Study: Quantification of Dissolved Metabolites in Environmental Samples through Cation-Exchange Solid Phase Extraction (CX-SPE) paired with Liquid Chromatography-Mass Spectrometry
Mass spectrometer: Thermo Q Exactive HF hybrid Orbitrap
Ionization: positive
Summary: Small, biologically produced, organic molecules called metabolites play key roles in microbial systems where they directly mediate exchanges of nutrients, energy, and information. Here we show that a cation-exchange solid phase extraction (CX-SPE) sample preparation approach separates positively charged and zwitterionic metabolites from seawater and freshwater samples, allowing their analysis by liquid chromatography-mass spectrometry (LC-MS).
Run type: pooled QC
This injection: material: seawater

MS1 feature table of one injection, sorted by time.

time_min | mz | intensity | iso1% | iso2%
0.20 | 391.190 | 2.5e4 | - | -
0.20 | 663.454 | 2.2e4 | - | -
0.20 | 156.138 | 2.1e4 | - | -
0.21 | 431.385 | 8.0e4 | - | -
0.21 | 316.176 | 5.1e4 | - | -
0.21 | 258.157 | 3.6e4 | - | -
0.21 | 134.097 | 3.5e4 | - | -
0.21 | 364.212 | 3.3e4 | - | -
0.21 | 90.011 | 3.3e4 | - | -
0.21 | 407.050 | 3.2e4 | - | -
0.21 | 181.015 | 3.0e4 | - | -
0.21 | 175.098 | 2.6e4 | - | -
0.23 | 297.050 | 6.0e4 | - | -
0.23 | 246.243 | 4.4e4 | - | -
0.23 | 150.092 | 3.1e4 | - | -
0.23 | 121.076 | 2.4e4 | - | -
0.23 | 322.165 | 2.1e4 | - | -
0.24 | 722.510 | 2.9e4 | - | -
0.24 | 398.126 | 2.8e4 | - | -
0.24 | 371.229 | 2.7e4 | - | -
0.26 | 130.065 | 3.4e4 | - | -
0.26 | 126.077 | 3.2e4 | - | -
0.26 | 101.080 | 2.5e4 | - | -
0.26 | 244.264 | 2.2e4 | - | -
0.26 | 220.134 | 2.2e4 | - | -
0.26 | 317.171 | 2.2e4 | - | -
0.28 | 108.081 | 6.1e4 | - | -
0.28 | 314.018 | 2.8e4 | - | -
0.28 | 410.184 | 2.1e4 | - | -
0.28 | 182.190 | 2.0e4 | - | -
0.28 | 136.994 | 1.7e4 | - | -
0.29 | 211.294 | 2.8e4 | - | -
0.29 | 229.199 | 2.2e4 | - | -
0.31 | 302.306 | 4.0e4 | - | -
0.31 | 154.134 | 1.5e4 | - | -
0.32 | 82.946 | 2.2e4 | - | -
0.32 | 82.066 | 2.2e4 | - | -
0.34 | 214.984 | 3.4e4 | - | -
0.34 | 275.117 | 2.4e4 | - | -
0.34 | 180.113 | 1.9e4 | - | -
0.36 | 91.051 | 5.0e4 | - | -
0.36 | 226.054 | 2.1e4 | - | -
0.37 | 177.114 | 1.8e4 | - | -
0.39 | 198.185 | 2.4e4 | - | -
0.39 | 151.012 | 2.1e4 | - | -
0.40 | 166.975 | 9.5e4 | - | -
0.40 | 164.007 | 4.8e4 | - | -
0.40 | 171.186 | 1.9e4 | - | -
0.40 | 150.113 | 1.9e4 | - | -
0.42 | 294.952 | 3.9e4 | - | -
0.42 | 193.095 | 3.4e4 | - | -
0.42 | 107.071 | 3.2e4 | - | -
0.42 | 102.034 | 3.1e4 | - | -
0.42 | 319.055 | 2.0e4 | - | -
0.42 | 113.084 | 1.8e4 | - | -
0.43 | 78.956 | 3.2e4 | - | -
0.45 | 354.337 | 1.9e4 | - | -
0.45 | 140.071 | 1.5e4 | - | -
0.47 | 80.948 | 5.0e4 | - | -
0.47 | 154.123 | 2.0e4 | - | -
0.48 | 256.059 | 7.0e4 | - | -
0.48 | 467.147 | 4.0e4 | - | -
0.48 | 134.071 | 2.5e4 | - | -
0.48 | 239.149 | 2.3e4 | - | -
0.50 | 144.928 | 5.6e4 | - | -
0.50 | 286.185 | 2.5e4 | - | -
0.50 | 390.239 | 2.4e4 | - | -
0.50 | 227.401 | 2.4e4 | - | -
0.50 | 136.112 | 2.4e4 | - | -
0.50 | 120.056 | 2.3e4 | - | -
0.50 | 186.953 | 2.2e4 | - | -
0.50 | 297.192 | 2.1e4 | - | -
0.50 | 371.030 | 2.0e4 | - | -
0.50 | 198.149 | 1.9e4 | - | -
0.50 | 137.082 | 1.8e4 | - | -
0.51 | 252.123 | 2.2e4 | - | -
0.51 | 210.185 | 1.7e4 | - | -
0.55 | 191.129 | 2.8e4 | - | -
0.55 | 366.210 | 2.6e4 | - | -
0.55 | 96.058 | 2.5e4 | - | -
0.55 | 474.144 | 2.3e4 | - | -
0.55 | 357.967 | 2.2e4 | - | -
0.55 | 258.243 | 2.1e4 | - | -
0.55 | 313.144 | 2.1e4 | - | -
0.55 | 177.114 | 1.9e4 | - | -
0.55 | 398.994 | 1.8e4 | - | -
0.56 | 88.113 | 1.2e5 | - | -
0.56 | 162.103 | 3.0e4 | - | -
0.56 | 132.056 | 2.1e4 | - | -
0.56 | 163.087 | 2.0e4 | - | -
0.56 | 95.050 | 1.9e4 | - | -
0.56 | 116.127 | 1.9e4 | - | -
0.58 | 236.082 | 3.5e4 | - | -
0.58 | 252.049 | 2.7e4 | - | -
0.58 | 216.095 | 2.6e4 | - | -
0.58 | 452.322 | 2.5e4 | - | -
0.58 | 194.129 | 2.2e4 | - | -
0.58 | 329.171 | 2.0e4 | - | -
0.59 | 613.246 | 3.6e4 | - | -
0.59 | 108.056 | 2.2e4 | - | -
0.59 | 406.189 | 2.1e4 | - | -
0.59 | 401.349 | 1.8e4 | - | -
0.59 | 388.197 | 1.7e4 | - | -
0.62 | 292.036 | 8.4e4 | - | -
0.62 | 275.278 | 3.5e4 | - | -
0.62 | 421.234 | 2.9e4 | - | -
0.62 | 512.504 | 2.5e4 | - | -
0.62 | 175.098 | 2.0e4 | - | -
0.62 | 328.202 | 1.6e4 | - | -
0.64 | 299.161 | 2.6e4 | - | -
0.64 | 229.199 | 2.5e4 | - | -
0.64 | 388.211 | 2.0e4 | - | -
0.65 | 101.060 | 2.7e4 | - | -
0.65 | 308.197 | 2.3e4 | - | -
0.65 | 139.098 | 1.9e4 | - | -
0.65 | 388.254 | 1.8e4 | - | -
0.67 | 392.192 | 2.6e4 | - | -
0.67 | 85.040 | 2.1e4 | - | -
0.67 | 208.170 | 2.0e4 | - | -
0.67 | 102.034 | 1.9e4 | - | -
0.69 | 540.535 | 2.3e4 | - | -
0.69 | 391.190 | 2.2e4 | - | -
0.69 | 169.002 | 2.1e4 | - | -
0.69 | 255.207 | 1.5e4 | - | -
0.70 | 399.972 | 2.7e4 | - | -
0.70 | 93.034 | 2.6e4 | - | -
0.70 | 390.239 | 1.8e4 | - | -
0.70 | 381.178 | 1.6e4 | - | -
0.70 | 210.185 | 1.5e4 | - | -
0.72 | 371.229 | 3.0e4 | - | -
0.73 | 288.144 | 2.3e4 | - | -
0.73 | 372.961 | 2.1e4 | - | -
0.73 | 91.042 | 1.9e4 | - | -
0.75 | 227.212 | 9.2e4 | - | -
0.75 | 405.054 | 7.3e4 | 27 | -
0.75 | 313.996 | 3.2e4 | - | -
0.75 | 207.124 | 2.7e4 | - | -
0.75 | 319.055 | 2.3e4 | - | -
0.75 | 286.202 | 2.2e4 | - | -
0.75 | 227.388 | 2.1e4 | - | -
0.76 | 353.936 | 7.7e4 | - | -
0.76 | 447.161 | 3.7e4 | - | -
0.76 | 475.297 | 2.9e4 | - | -
0.76 | 252.025 | 2.6e4 | - | -
0.76 | 246.134 | 2.4e4 | - | -
0.76 | 226.211 | 2.2e4 | - | -
0.76 | 217.107 | 2.1e4 | - | -
0.76 | 158.081 | 1.8e4 | - | -
0.78 | 410.184 | 2.6e4 | - | -
0.78 | 411.261 | 2.5e4 | - | -
0.78 | 245.113 | 2.5e4 | - | -
0.78 | 432.388 | 2.4e4 | - | -
0.78 | 251.055 | 2.2e4 | - | -
0.78 | 416.374 | 2.2e4 | - | -
0.78 | 135.044 | 2.2e4 | - | -
0.78 | 318.301 | 1.9e4 | - | -
0.78 | 177.114 | 1.9e4 | - | -
0.78 | 297.192 | 1.8e4 | - | -
0.80 | 141.114 | 2.6e4 | - | -
0.81 | 282.030 | 5.3e4 | - | -
0.81 | 126.078 | 3.4e4 | - | -
0.81 | 416.021 | 2.6e4 | - | -
0.81 | 430.282 | 2.2e4 | - | -
0.81 | 329.171 | 1.8e4 | - | -
0.83 | 154.086 | 2.4e4 | - | -
0.83 | 124.112 | 2.3e4 | - | -
0.83 | 128.071 | 2.2e4 | - | -
0.83 | 167.045 | 2.1e4 | - | -
0.83 | 101.080 | 2.1e4 | - | -
0.83 | 153.066 | 2.1e4 | - | -
0.84 | 120.056 | 2.9e4 | - | -
0.84 | 84.045 | 2.6e4 | - | -
0.84 | 107.050 | 2.5e4 | - | -
0.84 | 512.504 | 2.5e4 | - | -
0.84 | 198.149 | 2.3e4 | - | -
0.84 | 106.066 | 2.1e4 | - | -
0.84 | 313.144 | 2.1e4 | - | -
0.84 | 140.126 | 1.9e4 | - | -
0.84 | 244.264 | 1.8e4 | - | -
0.86 | 120.081 | 3.2e4 | - | -
0.86 | 247.166 | 2.7e4 | - | -
0.86 | 147.055 | 2.7e4 | - | -
0.86 | 239.149 | 2.6e4 | - | -
0.86 | 366.211 | 2.4e4 | - | -
0.86 | 152.118 | 2.0e4 | - | -
0.86 | 388.211 | 1.9e4 | - | -
0.86 | 116.127 | 1.8e4 | - | -
0.86 | 286.176 | 1.7e4 | - | -
0.87 | 115.095 | 2.3e4 | - | -
0.87 | 102.034 | 2.2e4 | - | -
0.87 | 121.076 | 2.1e4 | - | -
0.87 | 61.062 | 1.8e4 | - | -
0.87 | 111.081 | 1.8e4 | - | -
0.89 | 208.170 | 2.7e4 | - | -
0.89 | 261.160 | 2.1e4 | - | -
0.89 | 317.171 | 2.0e4 | - | -
0.89 | 406.057 | 2.0e4 | - | -
0.89 | 181.109 | 1.7e4 | - | -
0.90 | 112.062 | 2.8e4 | - | -
0.90 | 161.096 | 1.9e4 | - | -
0.92 | 536.166 | 3.0e4 | - | -
0.92 | 198.186 | 2.4e4 | - | -
0.92 | 438.249 | 2.2e4 | - | -
0.92 | 393.291 | 1.9e4 | - | -
0.92 | 114.067 | 1.8e4 | - | -
0.94 | 259.149 | 2.6e4 | - | -
0.94 | 207.124 | 2.4e4 | - | -
0.94 | 271.165 | 2.4e4 | - | -
0.94 | 141.066 | 2.0e4 | - | -
0.95 | 445.383 | 4.6e4 | - | -
0.95 | 294.033 | 3.6e4 | - | -
0.95 | 474.145 | 2.5e4 | - | -
0.95 | 226.211 | 2.3e4 | - | -
0.95 | 182.191 | 2.3e4 | - | -
0.95 | 166.087 | 2.1e4 | - | -
0.95 | 277.155 | 2.1e4 | - | -
0.95 | 432.388 | 2.0e4 | - | -
0.95 | 313.144 | 1.8e4 | - | -
0.97 | 133.064 | 5.4e4 | - | -
0.97 | 258.169 | 1.9e4 | - | -
0.97 | 358.163 | 1.9e4 | - | -
0.98 | 95.050 | 2.6e4 | - | -
1.00 | 141.102 | 2.3e4 | - | -
1.00 | 164.107 | 2.1e4 | - | -
1.00 | 180.982 | 2.1e4 | - | -
1.00 | 433.255 | 1.7e4 | - | -
1.00 | 163.087 | 1.7e4 | - | -
1.01 | 211.932 | 3.4e4 | - | -
1.01 | 461.139 | 3.1e4 | - | -
1.01 | 185.129 | 1.9e4 | - | -
1.01 | 319.055 | 1.9e4 | - | -
1.01 | 354.994 | 1.8e4 | - | -
1.03 | 403.235 | 2.6e4 | - | -
1.03 | 191.129 | 2.2e4 | - | -
1.03 | 416.374 | 2.0e4 | - | -
1.03 | 406.189 | 2.0e4 | - | -
1.03 | 167.118 | 1.9e4 | - | -
1.04 | 258.157 | 3.5e4 | - | -
1.04 | 452.322 | 2.4e4 | - | -
1.04 | 286.202 | 2.2e4 | - | -
1.04 | 177.114 | 2.0e4 | - | -
1.04 | 301.203 | 1.8e4 | - | -
1.04 | 131.082 | 1.7e4 | - | -
1.04 | 194.129 | 1.7e4 | - | -
1.04 | 385.198 | 1.7e4 | - | -
1.04 | 348.202 | 1.6e4 | - | -
1.06 | 315.301 | 2.8e4 | - | -
1.06 | 258.243 | 2.3e4 | - | -
1.06 | 150.128 | 2.1e4 | - | -
1.06 | 114.067 | 2.0e4 | - | -
1.06 | 115.051 | 2.0e4 | - | -
1.06 | 372.961 | 1.9e4 | - | -
1.06 | 198.149 | 1.8e4 | - | -
1.06 | 616.264 | 1.5e4 | - | -
1.08 | 155.082 | 2.2e4 | - | -
1.09 | 154.087 | 1.7e4 | - | -
1.11 | 318.300 | 2.0e4 | - | -
1.11 | 132.056 | 2.0e4 | - | -
1.11 | 168.102 | 1.8e4 | - | -
1.11 | 306.170 | 1.8e4 | - | -
1.11 | 135.102 | 1.8e4 | - | -
1.12 | 117.066 | 2.3e4 | - | -
1.14 | 178.058 | 3.1e4 | - | -
1.14 | 398.994 | 2.8e4 | - | -
1.14 | 382.222 | 2.6e4 | - | -
1.14 | 93.035 | 2.3e4 | - | -
1.14 | 136.112 | 2.3e4 | - | -
1.14 | 313.143 | 1.9e4 | - | -
1.14 | 170.129 | 1.7e4 | - | -
1.15 | 392.192 | 2.5e4 | - | -
1.15 | 151.012 | 2.3e4 | - | -
1.15 | 169.097 | 2.3e4 | - | -
1.15 | 163.087 | 2.0e4 | - | -
1.15 | 357.968 | 2.0e4 | - | -
1.15 | 209.129 | 1.9e4 | - | -
1.15 | 82.066 | 1.9e4 | - | -
1.15 | 181.015 | 1.8e4 | - | -
1.15 | 381.178 | 1.8e4 | - | -
1.15 | 155.118 | 1.8e4 | - | -
1.17 | 153.077 | 2.2e4 | - | -
1.17 | 145.986 | 1.8e4 | - | -
1.18 | 167.045 | 2.4e4 | - | -
1.18 | 505.121 | 2.4e4 | - | -
1.18 | 297.192 | 2.0e4 | - | -
1.18 | 141.066 | 1.7e4 | - | -
1.20 | 249.124 | 3.8e4 | - | -
1.20 | 397.167 | 2.4e4 | - | -
1.20 | 258.169 | 2.1e4 | - | -
1.20 | 124.112 | 2.0e4 | - | -
1.20 | 130.065 | 1.9e4 | - | -
1.20 | 101.060 | 1.7e4 | - | -
1.20 | 152.118 | 1.7e4 | - | -
1.22 | 210.185 | 1.8e4 | - | -
1.23 | 259.149 | 2.0e4 | - | -
1.23 | 484.058 | 2.0e4 | - | -
1.23 | 227.355 | 1.8e4 | - | -
1.25 | 179.118 | 2.6e4 | - | -
1.25 | 411.261 | 2.2e4 | - | -
1.25 | 372.961 | 2.2e4 | - | -
1.25 | 281.150 | 1.7e4 | - | -
1.26 | 533.443 | 2.7e4 | - | -
1.26 | 526.200 | 2.3e4 | - | -
1.26 | 217.107 | 2.3e4 | - | -
1.26 | 439.211 | 2.0e4 | - | -
1.26 | 251.055 | 2.0e4 | - | -
1.28 | 139.098 | 2.5e4 | - | -
1.28 | 370.187 | 2.1e4 | - | -
1.28 | 432.388 | 2.0e4 | - | -
1.28 | 82.053 | 1.9e4 | - | -
1.28 | 277.155 | 1.7e4 | - | -
1.28 | 422.202 | 1.6e4 | - | -
1.29 | 175.098 | 2.6e4 | - | -
1.29 | 165.139 | 1.9e4 | - | -
1.29 | 101.116 | 1.8e4 | - | -
1.29 | 185.129 | 1.8e4 | - | -
1.34 | 429.016 | 1.1e5 | - | -
1.34 | 212.901 | 3.6e4 | - | -
1.34 | 211.293 | 3.5e4 | - | -
1.34 | 452.322 | 2.2e4 | - | -
1.34 | 288.144 | 2.0e4 | - | -
1.34 | 163.123 | 2.0e4 | - | -
1.34 | 430.282 | 1.9e4 | - | -
1.34 | 227.350 | 1.9e4 | - | -
1.34 | 235.913 | 1.6e4 | - | -
1.36 | 370.963 | 5.0e4 | - | -
1.36 | 416.021 | 2.8e4 | - | -
1.36 | 181.015 | 1.9e4 | - | -
1.36 | 101.080 | 1.8e4 | - | -
1.37 | 431.014 | 4.3e4 | - | -
1.37 | 680.481 | 3.7e4 | - | -
1.37 | 281.150 | 2.8e4 | - | -
1.37 | 416.374 | 2.5e4 | - | -
1.37 | 144.102 | 2.2e4 | - | -
1.37 | 317.171 | 2.0e4 | - | -
1.37 | 140.126 | 2.0e4 | - | -
1.37 | 227.184 | 1.9e4 | - | -
1.37 | 438.249 | 1.8e4 | - | -
1.39 | 340.083 | 1.1e5 | - | -
1.39 | 721.508 | 8.6e4 | 50 | -
1.39 | 440.153 | 6.4e4 | - | -
1.39 | 503.124 | 5.6e4 | - | -
1.39 | 355.103 | 4.7e4 | - | -
1.39 | 412.390 | 4.0e4 | - | -
1.39 | 292.015 | 3.5e4 | - | -
1.39 | 506.206 | 3.2e4 | - | -
1.39 | 391.190 | 2.6e4 | - | -
1.39 | 215.103 | 2.1e4 | - | -
1.39 | 240.142 | 2.1e4 | - | -
1.39 | 458.025 | 2.1e4 | - | -
1.39 | 411.261 | 2.0e4 | - | -
1.39 | 533.350 | 2.0e4 | - | -
1.39 | 173.071 | 1.8e4 | - | -
1.39 | 384.978 | 1.8e4 | - | -
1.39 | 381.178 | 1.6e4 | - | -
1.40 | 446.168 | 7.5e4 | - | -
1.40 | 708.512 | 5.4e4 | 54 | -
1.40 | 401.248 | 3.8e4 | - | -
1.40 | 355.935 | 3.8e4 | - | -
1.40 | 356.132 | 3.7e4 | - | -
1.40 | 663.454 | 3.5e4 | - | -
1.40 | 382.201 | 3.1e4 | - | -
1.40 | 397.167 | 2.5e4 | - | -
1.40 | 153.077 | 2.1e4 | - | -
1.40 | 353.255 | 2.1e4 | - | -
1.40 | 610.185 | 2.0e4 | - | -
1.40 | 684.203 | 1.8e4 | - | -
1.40 | 371.327 | 1.8e4 | - | -
1.40 | 73.065 | 1.8e4 | - | -
1.42 | 399.347 | 2.4e4 | - | -
1.42 | 357.967 | 2.3e4 | - | -
1.42 | 251.055 | 1.9e4 | - | -
1.42 | 177.114 | 1.8e4 | - | -
1.42 | 161.096 | 1.8e4 | - | -
1.45 | 386.153 | 8.3e4 | - | -
1.45 | 149.014 | 5.7e4 | - | -
1.45 | 398.125 | 2.6e4 | - | -
1.47 | 432.238 | 1.0e5 | - | -
1.47 | 393.287 | 4.5e4 | - | -
1.48 | 236.165 | 1.1e5 | - | -
1.48 | 341.186 | 7.7e4 | - | -
1.48 | 226.108 | 2.5e4 | - | -
1.48 | 308.128 | 2.2e4 | - | -
1.48 | 108.045 | 1.9e4 | - | -
1.50 | 415.212 | 9.4e4 | 33 | -
1.50 | 227.103 | 6.3e4 | - | -
1.50 | 292.100 | 5.2e4 | - | -
1.50 | 233.117 | 4.9e4 | - | -
1.50 | 341.219 | 4.6e4 | - | -
1.50 | 126.078 | 3.0e4 | - | -
1.50 | 304.176 | 2.9e4 | - | -
1.50 | 399.972 | 2.6e4 | - | -
1.50 | 421.234 | 2.4e4 | - | -
1.50 | 376.212 | 2.4e4 | - | -
1.51 | 86.097 | 2.9e4 | - | -
1.51 | 314.085 | 2.4e4 | - | -
1.51 | 364.197 | 2.4e4 | - | -
1.53 | 186.222 | 4.4e4 | - | -
1.53 | 326.175 | 3.9e4 | - | -
1.53 | 281.118 | 3.6e4 | - | -
1.53 | 331.202 | 3.4e4 | - | -
